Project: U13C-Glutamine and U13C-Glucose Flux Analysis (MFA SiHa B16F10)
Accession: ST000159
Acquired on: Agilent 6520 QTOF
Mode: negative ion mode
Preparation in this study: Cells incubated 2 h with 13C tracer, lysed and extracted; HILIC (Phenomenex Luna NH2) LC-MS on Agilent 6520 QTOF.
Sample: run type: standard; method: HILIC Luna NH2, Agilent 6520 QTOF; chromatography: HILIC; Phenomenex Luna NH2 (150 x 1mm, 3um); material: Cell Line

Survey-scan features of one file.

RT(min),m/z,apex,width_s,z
27.23,695.377,1.0e3,13,-
27.23,644.369,9.2e2,17,-
27.25,679.377,1.2e3,10,-
27.25,717.395,1.1e3,9,-
27.25,447.107,1.0e3,8,-
27.25,601.327,9.1e2,10,-
27.27,227.208,2.0e3,16,-
27.27,267.203,1.6e3,10,-
27.27,239.071,1.1e3,13,-
27.27,585.349,1.0e3,11,-
27.27,490.287,1.0e3,7,-
27.28,665.364,2.2e3,31,-
27.28,448.262,1.8e3,27,-
27.28,331.109,1.8e3,21,-
27.28,446.262,1.4e3,13,-
27.28,645.362,1.2e3,24,-
27.28,494.975,1.1e3,26,-
27.28,565.331,1.1e3,8,-
27.28,459.304,1.1e3,16,-
27.28,502.303,9.1e2,6,-
27.30,461.293,1.6e3,17,-
27.30,253.222,1.2e3,7,-
27.30,495.296,1.1e3,5,-
27.32,623.373,1.6e3,42,-
27.32,521.306,1.6e3,9,-
27.32,701.389,1.4e3,32,-
27.32,253.226,1.4e3,11,-
27.32,467.316,1.3e3,9,-
27.32,535.318,1.3e3,43,-
27.32,499.309,1.2e3,14,-
27.32,685.380,1.2e3,7,-
27.32,1091.996,1.1e3,8,-
27.32,449.270,1.1e3,9,-
27.32,627.371,9.8e2,11,-
27.33,347.113,1.7e3,18,-
27.33,241.224,1.2e3,10,-
27.33,505.294,1.1e3,9,-
27.35,339.185,1.8e3,13,-
27.35,439.122,1.5e3,12,-
27.35,487.283,1.5e3,9,-
27.35,433.268,1.4e3,56,-
27.35,693.390,1.2e3,24,-
27.35,679.387,1.2e3,10,-
27.35,243.203,1.1e3,7,-
27.35,303.239,9.9e2,8,-
27.35,637.363,9.8e2,20,-
27.37,346.126,2.2e3,18,-
27.37,462.276,1.3e3,32,-
27.37,659.376,1.2e3,13,-
27.37,551.326,1.1e3,14,-
27.37,1041.035,1.1e3,7,-
27.37,403.223,1.0e3,8,-
27.38,186.982,1.9e3,10,-
27.38,297.160,1.7e3,12,-
27.38,420.234,1.5e3,38,-
27.38,306.155,1.3e3,52,-
27.38,346.190,1.3e3,10,-
27.38,596.965,1.1e3,15,-
27.38,189.137,1.1e3,9,-
27.38,539.305,1.0e3,8,-
27.38,608.375,9.8e2,6,-
27.40,446.268,1.4e3,17,-
27.40,227.207,1.1e3,12,-
27.40,351.214,1.1e3,11,-
27.40,700.391,1.0e3,45,-
27.40,702.385,1.0e3,18,-
27.40,524.299,1.0e3,8,-
27.40,423.043,9.1e2,10,-
27.42,281.255,2.4e3,14,-
27.42,209.076,2.0e3,49,-
27.42,234.086,1.4e3,29,-
27.42,351.101,1.3e3,8,-
27.42,520.316,1.1e3,29,-
27.42,495.307,1.0e3,7,-
27.42,641.376,9.5e2,14,-
27.43,263.113,1.5e3,28,-
27.43,477.289,1.5e3,42,-
27.43,133.004,1.3e3,26,-
27.43,389.223,1.0e3,28,-
27.43,679.378,1.0e3,11,-
27.43,663.392,1.0e3,8,-
27.43,516.311,9.7e2,30,-
27.43,625.360,9.7e2,9,-
27.45,490.291,1.2e3,24,-
27.45,480.304,1.1e3,12,-
27.45,549.316,1.0e3,22,-
27.45,505.302,1.0e3,15,-
27.45,717.404,9.7e2,20,-
27.45,657.372,9.6e2,15,-
27.45,687.381,9.2e2,9,-
27.47,449.280,1.2e3,8,-
27.47,258.932,9.6e2,6,-
27.48,339.191,1.5e3,5,-
27.48,137.944,1.4e3,8,-
27.48,430.980,1.3e3,9,-
27.48,643.375,1.2e3,9,-
27.48,880.029,1.1e3,10,-
27.50,446.262,1.4e3,8,-
27.50,325.189,1.4e3,14,-
27.50,194.943,1.1e3,12,-
27.50,478.273,1.0e3,7,-
27.50,444.256,9.2e2,10,-
27.52,474.290,1.7e3,31,-
27.52,371.875,1.5e3,28,-
27.52,637.544,1.1e3,25,-
27.52,314.012,1.1e3,5,-
27.52,270.949,1.0e3,22,-
27.52,444.264,9.8e2,12,-
27.53,635.370,1.1e3,25,-
27.53,717.387,1.1e3,17,-
27.53,497.296,1.0e3,10,-
27.53,425.370,1.0e3,14,-
27.53,445.222,9.2e2,11,-
27.55,463.275,1.9e3,72,-
27.55,319.150,1.2e3,16,-
27.55,348.154,1.1e3,19,-
27.55,609.367,9.9e2,11,-
27.55,627.355,9.3e2,6,-
27.55,178.991,9.1e2,12,-
27.57,202.061,1.6e3,31,-
27.57,491.294,1.4e3,9,-
27.57,367.364,1.2e3,30,-
27.57,225.046,1.2e3,11,-
27.58,261.133,2.1e3,85,-
27.58,379.252,1.7e3,11,-
27.58,521.296,1.1e3,14,-
27.58,649.387,1.1e3,13,-
27.58,520.120,1.0e3,24,-
27.58,293.123,1.0e3,9,-
27.58,608.367,1.0e3,8,-
27.58,545.314,9.2e2,7,-
27.60,353.151,1.4e3,8,-
27.60,304.175,1.3e3,11,-
27.60,351.103,1.1e3,13,-
27.60,157.128,1.0e3,16,-
27.62,335.908,1.2e3,19,-
27.62,488.279,1.1e3,7,-
27.63,411.385,9.5e2,10,-
27.63,625.374,9.4e2,13,-
27.63,683.375,9.2e2,8,-
27.65,475.298,1.8e3,38,-
27.65,133.002,1.3e3,7,-
27.65,966.518,1.2e3,34,1
27.65,715.396,1.1e3,15,-
27.65,293.178,1.0e3,12,-
27.65,609.355,1.0e3,18,-
27.67,519.116,2.3e3,37,-
27.67,235.185,1.9e3,5,-
27.67,223.036,1.2e3,21,-
27.67,777.480,1.1e3,9,-
27.67,208.943,1.1e3,11,-
27.68,519.331,1.5e3,24,-
27.68,320.165,1.4e3,78,-
27.68,242.107,1.1e3,15,-
27.68,494.287,1.1e3,16,-
27.70,603.070,1.8e3,35,1
27.70,446.266,1.5e3,21,-
27.70,491.299,1.4e3,34,-
27.70,521.116,1.3e3,21,-
27.70,225.045,1.3e3,5,-
27.70,514.951,1.1e3,16,3
27.70,497.293,1.0e3,10,-
27.70,343.206,9.2e2,11,-
27.72,483.272,2.1e3,25,-
27.72,418.248,1.8e3,27,-
27.72,247.049,1.8e3,19,-
27.72,464.271,9.6e2,16,-
27.72,403.208,9.3e2,10,-
27.73,448.265,2.2e3,31,-
27.73,419.088,1.2e3,24,-
27.73,487.280,1.2e3,15,-
27.73,276.111,1.1e3,13,-
27.73,375.204,1.1e3,14,-
27.73,267.155,1.1e3,11,-
27.73,453.399,1.1e3,11,-
27.73,535.325,9.6e2,9,-
27.73,459.304,9.6e2,7,-
27.73,545.328,9.5e2,7,-
27.73,419.018,9.4e2,8,-
27.75,699.391,1.6e3,14,-
27.75,546.118,1.2e3,35,-
27.75,521.305,1.1e3,7,-
27.75,347.093,9.8e2,10,-
27.77,234.087,1.4e3,9,-
27.77,564.205,1.3e3,28,-
27.77,235.114,1.2e3,23,-
27.77,685.374,9.8e2,13,-
27.77,503.295,9.6e2,8,-
27.78,249.097,1.2e3,7,-
27.78,293.120,1.0e3,26,-
27.78,531.305,1.0e3,27,-
27.80,965.517,1.9e3,37,-
27.80,453.171,1.6e3,18,-
27.80,343.215,1.4e3,10,-
27.80,471.270,1.3e3,11,-
27.80,61.994,1.2e3,18,-
27.80,212.083,1.2e3,9,-
27.80,564.327,1.0e3,8,-
27.82,563.202,2.5e3,27,-
27.82,311.121,2.0e3,21,-
